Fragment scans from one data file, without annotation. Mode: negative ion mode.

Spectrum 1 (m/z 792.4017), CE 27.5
Mass         int
61.9883      999

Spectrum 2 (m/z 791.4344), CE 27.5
Mass         int
61.9882      999
69.9767      294
78.9590      155
80.9654      99
91.9131      70
110.1314     69
131.1648     80
152.9957     145
209.1185     602
227.1290     111
235.0817     101
277.2180     512
277.2434     83
306.1683     76
479.3185     98
646.9954     91
791.4344     278

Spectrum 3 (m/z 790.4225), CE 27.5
Mass         int
61.9883      999

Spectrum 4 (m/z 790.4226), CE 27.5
Mass         int
61.9883      999

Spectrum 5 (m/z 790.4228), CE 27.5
Mass         int
61.9883      999

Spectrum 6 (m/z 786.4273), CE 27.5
Mass         int
61.9883      999
80.9651      21

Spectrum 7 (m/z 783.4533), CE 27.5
Mass         int
61.9882      66
71.0138      78
78.9858      51
79.9573      109
80.9651      630
94.9808      124
134.9757     48
148.9910     56
152.9858     59
164.9862     106
209.1181     999
210.1216     63
225.0071     205
227.1287     175
253.0923     75
277.2169     525
278.2203     48
739.3932     49

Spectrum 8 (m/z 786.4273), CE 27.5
Mass         int
61.9883      999
80.9651      21

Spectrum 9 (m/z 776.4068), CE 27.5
Mass         int
61.9883      999

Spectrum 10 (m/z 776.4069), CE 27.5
Mass         int
61.9883      999

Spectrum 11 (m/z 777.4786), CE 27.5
Mass         int
59.0137      66
61.9882      74
71.0138      31
89.0244      29
101.0241     35
167.1076     132
195.1018     31
195.1386     84
223.1339     59
235.0825     22
247.1700     41
253.0925     276
265.1805     727
266.1840     51
275.2014     62
293.2119     999
294.2154     90
541.3909     27

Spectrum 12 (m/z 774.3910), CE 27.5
Mass         int
61.9883      999
181.0872     20
277.2171     29
278.2208     26

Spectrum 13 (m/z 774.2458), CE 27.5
Mass         int
61.9883      999
299.0190     21
300.0225     24
314.0427     23
315.0470     29

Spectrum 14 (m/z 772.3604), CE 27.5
Mass         int
61.9883      999

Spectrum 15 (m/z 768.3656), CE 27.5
Mass         int
61.9883      999

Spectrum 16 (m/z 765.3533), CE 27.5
Mass         int
60.9930      179
61.9883      30
88.0040      31
88.9880      999
89.0243      105

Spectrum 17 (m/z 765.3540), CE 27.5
Mass         int
60.9930      175
61.9883      22
88.0040      26
88.9880      999
89.0244      122

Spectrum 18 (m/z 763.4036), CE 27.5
Mass         int
61.9882      775
69.9712      108
69.9743      611
78.9591      255
110.9354     116
181.0090     117
209.1181     999
249.1852     459
261.7938     137
277.2161     166
300.3435     125
311.1689     183
372.1486     121
763.4020     243

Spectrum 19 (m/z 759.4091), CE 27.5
Mass         int
59.0136      32
61.9883      999
71.0136      62
78.9590      431
80.9651      80
96.9692      34
152.9955     220
209.1183     364
227.1286     150
235.0810     47
253.0925     62
277.2169     599
278.2191     75
293.2111     78
311.2224     104
447.2155     164
465.2238     38
513.7225     33

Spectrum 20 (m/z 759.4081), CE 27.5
Mass         int
61.9883      999
78.9590      77
152.9957     45
197.1180     31
209.1178     81
227.1288     23
277.2167     51

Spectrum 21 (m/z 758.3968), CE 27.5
Mass         int
61.9883      999

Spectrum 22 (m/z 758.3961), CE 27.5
Mass         int
61.9883      999

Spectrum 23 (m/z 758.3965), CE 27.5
Mass         int
61.9883      999

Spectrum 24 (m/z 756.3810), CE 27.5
Mass         int
61.9883      999
71.0138      37
171.1026     27
209.1183     35
277.2173     38

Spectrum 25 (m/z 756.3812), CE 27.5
Mass         int
61.9883      999

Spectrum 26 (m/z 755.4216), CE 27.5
Mass         int
59.0137      111
71.0138      48
83.0502      48
163.1126     41
165.1285     31
171.1025     50
197.1183     115
209.1181     999
210.1217     61
211.1340     39
225.1129     28
227.1286     144
235.0823     33
253.0925     119
291.1964     165
293.2123     34
309.2068     325
310.2105     34

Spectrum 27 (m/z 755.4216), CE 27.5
Mass         int
59.0137      65
71.0138      36
83.0502      50
101.0244     32
111.0815     34
163.1128     45
165.1283     32
171.1025     23
197.1181     179
209.1181     999
210.1215     71
211.1338     33
227.1287     139
235.0820     34
253.0926     135
291.1964     180
309.2067     410
310.2104     39

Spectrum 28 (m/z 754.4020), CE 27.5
Mass         int
61.9883      999

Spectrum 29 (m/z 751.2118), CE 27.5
Mass         int
79.9573      20
96.9600      470
241.0022     23
341.0906     999
342.0939     79

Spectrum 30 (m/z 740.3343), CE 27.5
Mass         int
61.9883      999
133.0295     42
177.0192     31
625.2498     28

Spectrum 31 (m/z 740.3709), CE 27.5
Mass         int
61.9883      999

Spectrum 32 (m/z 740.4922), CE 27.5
Mass         int
61.9883      999
740.4919     23

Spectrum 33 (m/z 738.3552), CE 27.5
Mass         int
61.9883      999
209.1181     29

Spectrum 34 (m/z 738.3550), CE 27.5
Mass         int
61.9883      999

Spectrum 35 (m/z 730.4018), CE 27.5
Mass         int
61.9883      999

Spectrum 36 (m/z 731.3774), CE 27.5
Mass         int
59.0137      33
61.9882      155
71.0136      135
78.9592      25
101.0245     25
112.1448     23
134.8946     49
171.1024     68
209.1180     999
210.1214     90
227.1287     194
249.1855     599
250.1881     36
251.2027     32
253.0921     113
277.2174     58
445.2071     55
731.3771     231

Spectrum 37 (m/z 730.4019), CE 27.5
Mass         int
61.9883      999

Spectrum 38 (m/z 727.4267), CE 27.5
Mass         int
59.0137      199
61.9882      28
71.0137      28
101.0244     21
171.1025     906
172.1061     41
209.1181     24
235.0824     38
253.0930     78
277.2169     999
278.2202     112
281.2478     41

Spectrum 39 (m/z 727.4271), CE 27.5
Mass         int
59.0138      127
61.9882      42
171.1025     999
172.1058     59
253.0924     54
277.2169     520
278.2204     53
407.1906     36

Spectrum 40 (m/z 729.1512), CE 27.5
Mass         int
60.9930      24
88.9880      85
165.0192     83
243.0288     22
271.0245     292
272.0281     27
299.0193     530
300.0247     88
314.0428     590
315.0500     253
639.1561     999
640.1598     189

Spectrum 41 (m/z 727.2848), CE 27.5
Mass         int
59.0138      23
79.9574      21
96.9600      483
241.0019     24
341.0906     999
342.0938     71

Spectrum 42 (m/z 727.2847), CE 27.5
Mass         int
71.0137      20
96.9600      460
241.0023     21
341.0906     999
342.0936     75

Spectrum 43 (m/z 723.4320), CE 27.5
Mass         int
59.0137      40
71.0138      28
83.0502      50
101.0245     26
163.1127     31
209.1181     999
210.1216     66
227.1286     113
235.0819     29
253.0926     91
277.2169     741
278.2205     87

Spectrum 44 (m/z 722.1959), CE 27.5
Mass         int
96.9600      557
241.0022     21
341.0905     999
342.0939     76

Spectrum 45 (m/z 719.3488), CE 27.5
Mass         int
59.0122      44
61.9867      56
71.0121      76
83.0484      46
101.0223     51
115.0013     48
133.0117     48
163.1098     44
179.1045     69
197.1149     585
198.1182     39
209.1181     634
210.1212     44
227.1282     38
241.1076     35
687.3226     999
688.3259     214
719.3495     310

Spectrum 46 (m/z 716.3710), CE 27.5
Mass         int
61.9883      999

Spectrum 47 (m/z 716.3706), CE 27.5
Mass         int
61.9883      999

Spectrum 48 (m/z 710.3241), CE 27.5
Mass         int
61.9883      999

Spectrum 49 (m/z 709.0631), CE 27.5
Mass         int
73.0295      24
99.0087      20
101.0244     464
145.0142     999
146.0178     22
160.0405     20
200.9717     54
312.9637     52
366.9445     502
367.9467     30

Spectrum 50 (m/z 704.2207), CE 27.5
Mass         int
61.9883      999

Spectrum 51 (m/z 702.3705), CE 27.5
Mass         int
61.9883      999

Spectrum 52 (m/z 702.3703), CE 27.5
Mass         int
61.9883      999

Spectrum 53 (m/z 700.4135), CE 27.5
Mass         int
61.9883      999
209.1184     24
255.2330     35

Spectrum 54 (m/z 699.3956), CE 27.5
Mass         int
59.0137      161
171.1026     999
172.1060     51
209.1187     22
249.1857     447
250.1893     39
253.0927     54
253.2173     22
407.1916     29

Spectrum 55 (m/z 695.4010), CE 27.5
Mass         int
59.0137      42
71.0138      29
83.0502      55
89.0244      21
101.0244     24
163.1129     29
181.0869     53
209.1181     999
210.1214     64
227.1287     121
249.1857     457
250.1890     45
253.0926     88
277.2169     93

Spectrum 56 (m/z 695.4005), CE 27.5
Mass         int
59.0137      33
61.9882      20
71.0138      26
83.0501      46
163.1128     31
165.1285     22
209.1181     999
210.1215     64
227.1286     106
249.1856     424
250.1889     38
253.0926     71

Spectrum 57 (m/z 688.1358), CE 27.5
Mass         int
59.0137      107
61.9881      21
107.0137     28
132.0453     24
133.0140     36
151.0037     103
178.9985     53
227.0344     25
243.0297     69
255.0296     204
271.0246     363
272.0292     50
300.0272     866
301.0341     272
302.0371     29
341.0906     20
625.1401     999
626.1444     163

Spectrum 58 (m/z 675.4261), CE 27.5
Mass         int
59.0137      999
61.9883      46

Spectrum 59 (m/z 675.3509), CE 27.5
Mass         int
59.0137      622
61.9883      999
73.8830      61
78.9589      329
83.9603      55
149.8514     62
152.9955     247
171.1005     80
211.1345     124
212.9734     69
222.0547     59
277.2166     88
436.2505     67
515.6294     66

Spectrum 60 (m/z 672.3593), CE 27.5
Mass         int
61.9883      999

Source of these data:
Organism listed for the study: Solanum nigrum
Acquired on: Q Exactive
Dataset: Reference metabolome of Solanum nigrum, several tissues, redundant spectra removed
